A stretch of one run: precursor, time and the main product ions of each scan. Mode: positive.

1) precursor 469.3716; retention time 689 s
M/Z	95.0838	109.1010	123.1147	155.1066	223.0862	229.2222	239.2591	246.8646	254.3129	281.1601	282.1823	291.2277	295.0580	306.3126	381.3120	403.3880	409.2497	426.9772	431.3343	432.3324	434.9062	445.3788	462.4122	466.2422	466.3696	466.5325	467.3748	467.5356
Relative intensity	7	7	8	14	7	7	7	6	7	7	7	9	7	7	7	7	6	7	7	8	8	7	6	8	6	7	100	20

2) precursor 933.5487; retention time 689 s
M/Z	459.2133	460.2281	461.2320	492.2537	493.2566	515.2435	519.2389	520.2454	521.2454	533.2549	547.2675	548.2696	549.2808	574.2595	575.2599	592.2672	593.2747	594.2684	606.2820	607.2817	635.2861	676.3260	731.3794	790.4233	829.4853	830.4963	831.4779	933.5367
Relative intensity	9	23	6	27	14	11	28	64	24	8	7	16	8	6	14	6	17	11	30	27	11	6	7	6	24	16	6	100

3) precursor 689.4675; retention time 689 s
M/Z	138.0282	153.0534	211.0581	223.1308	224.1309	267.1189	281.1333	301.2090	309.1623	313.2772	335.2544	352.2183	365.2279	375.2450	407.2804	408.2828	449.3199	547.3976	621.4690	622.4691	623.4675	624.4791	629.4880	643.4485	686.4432	687.4238	687.4722	687.5070
Relative intensity	9	6	5	6	6	7	5	14	7	7	14	5	7	8	10	6	6	5	100	41	7	5	7	9	8	6	10	7

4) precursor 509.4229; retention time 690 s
M/Z	50.0542	105.0684	115.1067	210.1368	233.1930	235.1149	256.2848	274.8119	285.3377	318.7863	330.9220	374.8374	381.3393	388.2892	389.2233	431.3770	439.1380	441.2894	442.2844	448.8512	451.3849	460.2619	469.3564	470.2435	498.0818	507.2253	507.4073	509.4178
Relative intensity	5	4	4	4	5	4	4	5	5	4	6	4	4	5	4	6	4	4	4	4	5	5	15	5	4	4	20	100

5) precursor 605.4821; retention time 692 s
M/Z	109.1026	121.0981	138.0336	141.0178	159.1191	177.0538	200.1038	227.1243	228.1002	236.2644	254.2819	275.2044	276.2101	279.1973	280.1974	298.2093	313.2795	314.2827	349.2397	454.5079	503.4055	531.4157	569.4559	587.4639	588.4658	602.4518	603.4604	603.6294
Relative intensity	9	9	10	10	15	10	9	9	10	10	9	12	13	19	9	9	40	12	14	9	9	9	9	39	18	18	100	9

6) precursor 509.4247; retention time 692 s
M/Z	145.0950	199.8842	235.0968	245.2730	256.2631	256.3077	264.1612	271.3229	289.6884	306.3204	337.2676	340.1201	379.3257	404.8856	426.0206	436.4987	465.5168	467.3142	469.3457	470.3670	471.3719	472.3663	487.1714	489.4277	502.5038	507.4134	509.4176
Relative intensity	5	5	6	6	5	7	5	5	5	7	5	9	5	5	5	6	5	5	17	4	5	5	5	5	6	13	100

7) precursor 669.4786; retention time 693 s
M/Z	190.1408	194.2028	215.1070	289.2068	301.2735	311.2409	337.2499	375.3425	421.3893	422.3917	462.4349	463.4124	464.4147	465.4311	489.4537	503.4576	504.4536	543.4827	582.5598	583.5334	584.5484	585.5522	605.6151	623.5589	625.5870	651.6157	653.6223	667.6521
Relative intensity	13	15	13	14	21	14	25	14	21	13	16	100	36	15	15	55	15	28	14	24	18	54	14	14	40	24	23	23

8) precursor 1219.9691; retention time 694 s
M/Z	181.1235	207.1502	209.1593	352.8927	407.3880	409.2263	431.0166	449.4304	496.4556	508.4794	518.4846	519.4872	520.4940	594.6370	603.6088	604.5934	621.6160	621.7462	622.6186	623.6237	624.3276	624.6224	627.5050	627.6017	628.6219	630.6155	645.6108	670.6682
Relative intensity	3	3	3	3	3	2	3	4	3	3	3	35	18	4	3	4	100	4	49	17	3	5	3	7	5	3	3	3

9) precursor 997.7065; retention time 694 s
M/Z	177.9150	199.0175	233.2089	251.2590	277.2023	292.1980	394.9646	397.2902	398.2907	418.2840	459.4749	519.4834	531.4615	533.5010	553.4457	559.3385	590.3923	603.4262	605.4719	614.3567	629.7310	685.6182	686.6200	687.4176	700.4097	791.6583	871.8307	995.9429
Relative intensity	64	96	61	64	71	65	72	75	62	71	67	78	100	70	70	67	68	67	62	62	80	91	78	72	78	65	70	70

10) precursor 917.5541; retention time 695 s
M/Z	227.0577	252.9960	460.4421	475.4918	492.4782	519.4906	576.5488	593.5535	594.5623	595.5742	600.6976	646.7774	703.6746	757.8582	773.8032	774.7936	802.8391	830.8777	831.9300	832.9436	883.0205	883.9402	885.9421	886.9447	887.9245	887.9681	899.9500	900.9553
Relative intensity	20	20	21	16	23	25	16	37	58	23	18	21	18	18	17	17	29	32	21	17	16	43	100	70	16	17	16	21

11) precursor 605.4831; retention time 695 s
M/Z	133.1638	219.2749	235.2482	275.2598	275.3335	279.2444	279.3258	316.8829	319.3743	347.4239	348.4295	349.3971	365.4084	432.3025	449.5038	467.4668	474.5788	477.5717	534.6727	538.4034	587.7458	588.7476	589.7404	595.4928	602.7366	602.8416	603.6957	603.7443
Relative intensity	8	7	8	7	12	7	10	8	13	9	7	18	8	7	8	8	7	7	8	8	20	21	9	7	21	10	23	100

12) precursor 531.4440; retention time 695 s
M/Z	96.0869	117.0816	148.1606	151.1468	175.1244	191.1979	192.1994	209.2117	227.0546	237.2986	247.2421	248.2577	252.2445	266.3001	289.2803	314.1140	361.3731	362.3708	407.8309	435.5040	446.9286	472.0493	485.1194	487.5034	491.5520	492.5627	529.6761	529.7082
Relative intensity	22	24	28	21	21	100	44	25	26	31	21	23	26	20	25	26	38	37	25	30	23	26	28	24	22	20	72	64

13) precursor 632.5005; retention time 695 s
M/Z	53.0325	118.0227	120.1191	141.0845	185.2248	191.2364	211.1675	227.0621	275.0154	316.3474	317.3636	363.1008	373.4116	379.4188	380.4355	381.4501	393.4479	394.4488	517.5921	608.9525	627.3206	628.3881	628.7709	628.9367	629.6688	629.7709	629.8898	630.7763
Relative intensity	2	2	3	5	2	3	2	6	3	4	5	4	3	9	4	2	9	4	3	3	3	3	9	3	5	100	2	72

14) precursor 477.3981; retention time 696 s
M/Z	110.1182	115.1081	117.0256	122.0645	147.1905	161.1687	219.2413	325.9809	375.1355	409.4488	439.5058	475.5540
Relative intensity	98	70	77	68	79	83	85	77	66	72	89	100

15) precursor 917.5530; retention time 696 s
M/Z	447.4338	460.4388	465.4950	494.4988	515.4951	520.4955	521.5113	575.5660	576.5452	577.6312	593.5568	606.5753	613.6721	646.7588	774.7967	857.9629	875.9902	882.0303	882.9489	883.0293	883.9578	885.9425	886.9435	887.9398	900.9609	901.9835	902.9884	914.0411
Relative intensity	17	16	15	19	24	22	17	17	16	19	31	41	18	21	17	16	19	17	19	17	21	100	65	47	28	27	20	17

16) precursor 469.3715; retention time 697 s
M/Z	127.1694	199.0995	201.0482	226.2495	227.0648	253.7148	275.3038	310.2950	393.2185	397.3707	450.5446	466.6856	466.7558	466.8533	467.7551
Relative intensity	31	29	42	30	35	32	29	33	39	30	28	34	87	39	100

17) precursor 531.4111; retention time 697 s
M/Z	147.1186	151.1887	189.0218	191.1628	191.1957	192.2051	209.2152	219.2038	227.0610	231.2418	236.2855	249.2632	253.2287	254.2355	261.2732	268.2116	284.9735	317.3663	392.4451	489.5985	513.6182	515.6912	520.3448	528.6904	528.8060	529.6378	529.6771	529.7157
Relative intensity	12	15	14	15	100	15	40	20	42	13	15	16	57	26	13	12	13	13	15	14	12	12	15	18	35	23	26	36

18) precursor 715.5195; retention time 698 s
M/Z	137.0865	339.3456	357.3760	375.3560	375.4232	376.4328	389.4145	403.4366	404.4468	459.4895	519.6177	522.6140	531.6414	559.6638	560.6725	599.7008	611.7661	612.7678	629.7931	630.7640	645.7775	646.7920	647.7979	648.7994	667.7853	668.7818	669.7939	670.7898
Relative intensity	34	34	30	29	32	29	40	43	35	31	43	37	27	59	39	37	48	27	34	42	100	43	87	96	48	30	47	31

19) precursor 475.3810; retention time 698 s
M/Z	94.1071	150.1942	196.1889	203.2364	228.7451	307.3310	365.2358	377.4313	396.9743	415.4631	472.7137	473.5757	473.7228
Relative intensity	100	71	82	73	82	73	74	92	82	100	84	78	78

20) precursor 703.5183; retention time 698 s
M/Z	120.0411	159.0359	217.2260	227.0641	308.3135	336.3365	341.3683	393.4440	400.4209	431.1205	433.1288	465.5104	471.4809	477.5725	521.6223	523.6795	553.6835	572.7426	573.7101	617.7220	629.7888	647.8079	664.8377	670.2850	699.8726	700.3232	700.8802	701.7665
Relative intensity	7	8	6	16	7	8	7	8	6	8	7	6	7	7	6	6	6	8	7	8	10	6	7	6	11	7	10	100

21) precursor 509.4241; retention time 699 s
M/Z	89.0434	93.1168	107.1357	118.1333	135.1440	160.2101	195.2335	206.7820	235.2026	293.8600	296.0380	357.8118	374.8357	394.8026	424.6795	440.5300	446.4121	460.1534	467.5559	470.0844	477.9471	499.2006	500.0505	500.6785	506.1101	506.4147	507.7885
Relative intensity	69	58	79	69	60	71	90	69	77	100	74	66	71	74	68	60	69	60	69	77	58	77	81	76	79	81	69

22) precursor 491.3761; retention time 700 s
M/Z	174.2118	187.1292	192.1355	207.1973	231.2595	327.3850	350.7259	437.8514	451.7490	452.0320	471.4580	484.3447	486.4677	489.6749	489.7489
Relative intensity	53	55	65	62	53	73	62	59	65	59	68	67	79	100	55

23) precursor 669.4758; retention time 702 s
M/Z	215.2634	229.2230	271.2534	302.3529	339.3455	375.4239	392.4375	407.4718	432.9070	501.5969	502.6039	505.6140	541.6373	542.6501	543.6496	544.6223	544.6641	559.6658	583.6678	584.6681	585.6990	589.7650	605.7672	636.7488	653.8007	653.8699	654.7830	667.7820
Relative intensity	28	29	27	33	42	62	37	58	27	36	35	27	34	33	42	31	37	32	100	34	40	32	70	30	38	27	41	70

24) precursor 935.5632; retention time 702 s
M/Z	473.4630	487.4330	491.4406	492.4509	515.4897	519.4850	520.4926	521.4950	547.5299	548.5328	551.4970	552.4958	575.5391	576.5400	579.5296	581.5499	593.5504	606.5790	607.5500	635.6091	638.5770	639.5778	660.6002	661.6100	662.6082	903.9526	919.9744	933.9805
Relative intensity	11	11	11	13	16	11	40	17	13	18	15	26	34	28	14	11	14	32	23	12	29	11	14	49	20	12	14	100

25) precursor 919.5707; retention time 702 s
M/Z	159.0434	227.0626	407.4612	451.4391	500.9758	503.4837	504.4927	537.5044	538.5211	539.5176	565.5180	579.4875	606.5704	608.5605	647.7916	648.7908	832.9401	833.9448	834.9382	860.9321	886.9484	900.9625	901.9750	902.9690	916.0689	917.0660	917.9780	918.0615
Relative intensity	44	50	33	35	31	59	45	30	38	31	37	44	37	39	72	34	56	45	35	40	39	60	37	39	65	44	100	38

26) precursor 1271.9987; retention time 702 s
M/Z	351.4114	352.4235	394.4529	407.4681	408.4721	463.5517	507.6116	520.6609	531.6584	533.6483	535.6548	547.6572	550.6435	551.6486	559.6624	560.6633	607.7151	629.7756	630.7807	631.7804	632.7780	645.7824	646.7884	647.7928	648.7975	649.8062	650.8094	712.9423
Relative intensity	3	3	5	5	3	3	3	3	5	4	3	5	4	4	27	8	3	9	7	3	5	3	3	100	61	11	4	3

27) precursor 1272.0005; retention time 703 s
M/Z	209.2110	211.1602	223.2333	335.4131	391.4214	394.4554	407.4619	463.5528	464.5681	493.5760	507.6052	518.5107	518.5787	533.6201	535.6473	536.6589	547.6546	559.6608	560.6660	561.6714	606.9019	629.7796	630.7797	631.7694	645.7785	647.7953	648.7968	649.8039
Relative intensity	3	3	3	3	3	3	4	3	3	3	5	3	3	3	4	3	6	28	10	5	3	16	8	4	8	100	54	13

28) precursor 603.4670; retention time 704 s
M/Z	121.1619	243.2992	244.8481	275.3297	291.3353	293.3477	333.4088	349.4031	351.4230	352.4206	475.5423	545.7949	582.6189	587.7514	588.7546	589.7686	590.7661	600.7552	601.7328
Relative intensity	6	6	5	5	12	6	6	7	16	8	9	5	5	12	5	41	13	5	100

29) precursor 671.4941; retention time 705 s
M/Z	138.0974	211.1591	253.2307	359.3849	391.4288	407.4743	408.4728	433.4843	461.5464	501.5905	502.6057	503.6083	520.6237	542.6570	543.6240	544.6619	582.6646	583.6781	584.6827	585.6954	587.7139	605.7641	606.7657	653.7960	655.8026	656.8552	657.8291	669.7949
Relative intensity	28	22	19	20	27	37	21	22	35	99	100	62	20	33	26	21	21	67	35	44	23	25	25	41	39	21	20	33

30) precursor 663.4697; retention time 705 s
M/Z	113.1541	151.1448	223.2502	223.7443	275.3174	279.2906	288.3074	334.4079	337.3524	360.4046	385.4159	507.6014	513.4880	515.4839	520.6316	534.6343	535.5229	535.5866	574.6930	575.6489	576.6454	593.7528	620.6796	647.7698	659.8090	660.8058	661.7827	661.8203
Relative intensity	33	26	27	27	41	41	24	49	25	26	28	33	25	23	27	35	24	48	40	36	37	27	26	38	77	77	100	82

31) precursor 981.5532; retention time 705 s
M/Z	120.0891	163.2055	195.1585	227.0568	249.7446	259.2533	267.2184	341.3021	343.4055	363.0983	375.4228	468.4512	535.4860	537.7320	567.4746	567.5071	581.4998	609.5191	647.7897	669.5507	670.5569	670.7337	698.1288	921.9655	922.9919	963.9796	979.1552	980.0355
Relative intensity	38	37	46	90	38	35	35	33	33	64	37	33	32	37	36	59	32	100	49	60	55	44	32	46	43	43	58	49

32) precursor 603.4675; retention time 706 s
M/Z	291.3338	292.3376	319.3799	349.4080	351.4240	587.7527	589.7667	601.7342
Relative intensity	29	10	6	10	22	6	48	100

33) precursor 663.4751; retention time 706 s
M/Z	195.2311	203.1998	213.2308	254.2421	279.2922	280.2938	281.3139	285.2852	319.3152	321.3054	326.8714	365.3961	389.4056	404.4552	494.5916	503.6115	526.5726	534.6361	561.6249	577.6494	615.7476	643.7891	646.7490	649.8036	655.5134	660.8068	661.6110	661.8209
Relative intensity	23	20	22	29	86	100	19	30	20	20	22	25	22	22	24	20	19	28	20	30	34	21	29	28	21	56	31	70

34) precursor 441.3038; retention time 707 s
M/Z	130.1572	155.1754	161.1517	173.1730	188.2043	189.1067	213.8994	285.9893	292.1565	317.3201	381.4018	389.0095	401.1577	423.4952	437.8645	438.7127	438.9191	439.3697	439.5321	439.7135
Relative intensity	12	10	11	12	14	9	11	9	10	9	10	11	13	9	10	87	11	10	35	100

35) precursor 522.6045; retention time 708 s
M/Z	93.1150	137.1256	149.1880	179.1952	184.9763	190.2253	279.3315	340.7722	392.1177	423.1716	457.0587	479.5595	493.8004	506.6528	517.3743	519.0602	519.5939	519.6849	520.0722	520.5854	520.6228	520.6885	520.7927
Relative intensity	58	48	43	44	55	40	40	40	49	39	55	48	42	44	44	43	46	82	42	53	80	100	83

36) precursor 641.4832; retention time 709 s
M/Z	95.1021	105.1185	109.0783	141.0846	169.1770	207.2028	211.1648	233.2270	295.1546	317.3579	329.1124	333.3680	405.4066	507.6577	510.5892	517.6719	519.6068	533.6438	549.4313	558.6935	559.6628	560.6647	570.6475	591.7730	592.7954	596.7184	599.7141	639.7960
Relative intensity	35	41	40	100	37	45	39	50	38	42	35	53	58	57	39	38	90	42	39	48	55	36	38	55	59	48	43	82

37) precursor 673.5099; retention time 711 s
M/Z	407.3712	408.3739	449.4206	462.4425	463.4425	477.4777	491.4500	503.4531	504.4609	543.4957	544.4909	545.5445	546.5497	547.5263	548.5292	561.5399	575.5706	578.5443	583.5336	587.5700	588.5703	589.5650	603.5948	653.6279	655.6422	656.6543	657.6487	671.6477
Relative intensity	47	36	14	17	16	15	13	82	30	33	18	14	60	86	33	16	14	13	14	74	46	21	20	19	64	19	17	100

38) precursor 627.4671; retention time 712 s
M/Z	90.9940	140.9894	141.0494	151.1919	165.2020	209.1620	223.1999	253.3185	261.2847	268.2033	313.3490	314.3456	315.2740	317.2858	319.2992	321.2889	378.3231	379.3368	391.3386	393.2039	393.3585	394.3601	496.6930	551.7029	613.6348	624.6059	624.8129	625.6326
Relative intensity	23	24	100	32	25	26	38	25	46	23	55	29	37	57	49	29	32	91	77	23	80	30	24	30	29	23	25	42

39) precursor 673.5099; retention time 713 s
M/Z	138.0630	407.3748	408.3846	462.4445	463.4493	503.4548	504.4609	543.4977	544.5027	545.5519	546.5572	547.5305	548.5386	563.5592	585.5610	586.5941	587.5714	588.5715	603.6100	615.6088	618.5917	627.6117	628.6165	653.6302	655.6501	656.6528	657.6613	671.6504
Relative intensity	8	14	11	22	18	28	14	26	9	10	32	40	19	13	16	17	26	11	8	8	8	91	37	15	54	17	14	100

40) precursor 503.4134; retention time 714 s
M/Z	95.9105	161.1035	184.9407	199.0328	199.2379	213.2002	213.2351	229.0160	235.1020	272.1858	305.2873	321.9391	333.3537	340.9122	345.3223	352.7864	353.1866	363.2382	403.0987	412.6588	441.3670	459.4862	461.3955	471.5375	500.5417	500.5876	501.4543	501.5276
Relative intensity	46	54	42	44	41	44	45	39	39	41	43	51	39	40	36	46	39	47	43	42	49	43	43	49	65	45	92	100

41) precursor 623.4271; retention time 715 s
M/Z	146.1196	184.8960	203.1078	223.1330	229.1544	265.1811	275.1158	275.1887	295.1613	311.2854	313.2755	315.1923	317.1716	449.3211	453.3499	519.3691	520.3721	533.3889	555.4615	561.4587	574.4985	589.4786	591.5234	620.3325	620.4435	621.3433	621.4683	623.4199
Relative intensity	12	7	6	6	8	6	11	7	6	8	8	14	6	7	6	16	14	7	7	6	6	7	6	11	7	10	100	64

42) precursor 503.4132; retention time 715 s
M/Z	90.9759	109.1013	160.9711	183.1679	184.8932	189.1203	201.1694	226.9521	228.9606	263.1947	280.0404	307.7082	310.9533	325.1834	333.2403	364.9200	406.9987	419.4236	432.9998	460.3823	465.4441	468.3945	480.2633	500.5299	501.3440	501.3989	501.4292	503.4083
Relative intensity	6	6	7	5	10	7	6	10	8	7	6	6	6	9	7	6	6	6	6	6	6	6	6	9	10	6	9	100

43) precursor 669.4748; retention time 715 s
M/Z	138.0299	139.0362	198.0508	211.0556	239.0912	313.2665	407.2774	463.3427	477.3495	503.3344	504.3367	504.3690	505.3477	543.3635	544.4095	545.4077	546.4231	547.3997	548.3987	585.4107	587.4279	588.4244	603.4617	653.4742	655.4817	666.4621	667.4765	669.4683
Relative intensity	21	22	21	44	20	20	37	23	23	87	22	43	23	38	21	26	20	41	33	34	100	27	30	32	47	22	70	74

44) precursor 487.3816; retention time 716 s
M/Z	210.1170	216.9196	233.1539	287.2070	329.3603	352.7982	355.2025	359.3370	371.1670	401.3526	406.3490	441.3287	442.3384	443.3298	445.2160	445.3548	447.3605	468.4038	469.0150	485.3464	485.3572
Relative intensity	35	41	35	50	36	70	37	40	35	40	36	71	58	28	34	40	50	29	49	66	100

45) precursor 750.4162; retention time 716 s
M/Z	138.0288	187.1138	226.9472	235.1275	239.1734	251.0931	282.1695	305.2140	312.1443	385.3167	475.7723	493.3940	519.3808	559.3884	591.5739	611.4807	626.8585	685.4799	693.3437	694.3515	709.3813	710.3792	711.3810	712.3851	713.3790	714.4045	747.5140	747.8452
Relative intensity	4	4	4	4	4	9	4	4	4	5	4	6	5	4	5	4	4	4	6	7	100	42	52	35	9	6	7	9

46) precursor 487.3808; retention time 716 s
M/Z	137.1369	151.1479	153.1587	171.1210	196.0137	196.1140	207.0637	210.1136	213.1366	226.9502	232.2123	313.2700	385.3473	396.6881	398.2953	408.3346	441.3318	442.3343	444.3567	445.3534	445.4335	463.1701	470.5413	484.3319	484.3824	485.3451	485.4315	487.3760
Relative intensity	2	2	2	2	2	2	2	2	2	3	2	2	2	2	2	2	10	8	2	2	2	2	2	2	2	8	2	100

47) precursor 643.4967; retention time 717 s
M/Z	153.0545	207.0977	239.0960	247.1312	253.1045	263.1259	313.2754	335.2515	385.2457	394.2697	407.2753	449.3242	467.3725	507.3694	507.4114	517.3822	518.3933	519.3657	520.3579	529.3925	559.3941	560.4007	599.4180	629.4717	630.4799	640.5441	641.4706	643.4871
Relative intensity	11	13	13	14	15	29	18	16	10	15	20	11	12	15	11	11	21	92	28	12	100	28	12	28	20	11	26	91

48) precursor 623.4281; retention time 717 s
M/Z	143.0758	155.0241	177.1116	207.0920	218.0522	239.2284	253.0924	275.1188	282.3165	313.2748	323.2010	339.1482	340.3552	341.3573	344.2255	353.1939	355.1080	358.1714	382.2505	519.3608	520.3777	557.4653	562.8026	619.4789	620.3932	620.4955	621.4653	621.8772
Relative intensity	8	8	8	8	8	9	8	10	11	19	10	9	12	8	8	14	9	8	10	31	14	8	9	10	11	23	100	8

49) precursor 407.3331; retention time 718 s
M/Z	186.1913	215.1839	338.0197	405.2605	405.3166	405.3699
Relative intensity	78	80	100	64	92	100

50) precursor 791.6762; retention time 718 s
M/Z	226.9462	313.2766	314.2920	364.1397	377.7248	389.3011	407.3266	407.9093	408.3301	409.3330	413.2249	419.1980	425.3383	487.3275	516.3560	517.3696	544.3744	558.3812	560.2312	571.3380	595.3995	648.4984	655.4832	656.4646	657.5178	715.8464	775.5849	788.8951
Relative intensity	7	7	10	7	7	7	100	8	45	10	8	7	58	7	7	7	7	7	7	8	9	8	11	8	11	7	8	7

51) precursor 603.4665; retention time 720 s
M/Z	177.1168	189.1416	219.1349	227.1985	270.1233	277.2150	279.2000	291.1965	305.2126	335.1180	335.2245	345.1869	351.2518	357.2455	359.2223	401.9499	403.2878	437.0462	501.4184	505.3898	536.3796	558.9650	559.5534	589.4810	600.4197	601.3334	601.4641	601.5674
Relative intensity	23	26	24	26	23	44	46	43	24	30	24	28	23	24	24	25	27	23	23	33	26	23	24	100	27	30	67	44

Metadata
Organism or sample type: Cyanobacteria
MS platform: maXis
Preparation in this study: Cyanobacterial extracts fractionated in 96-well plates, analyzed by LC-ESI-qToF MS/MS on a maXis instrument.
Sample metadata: method: LC-ESI-qToF MS/MS, maXis
Study: Cyanobacteria
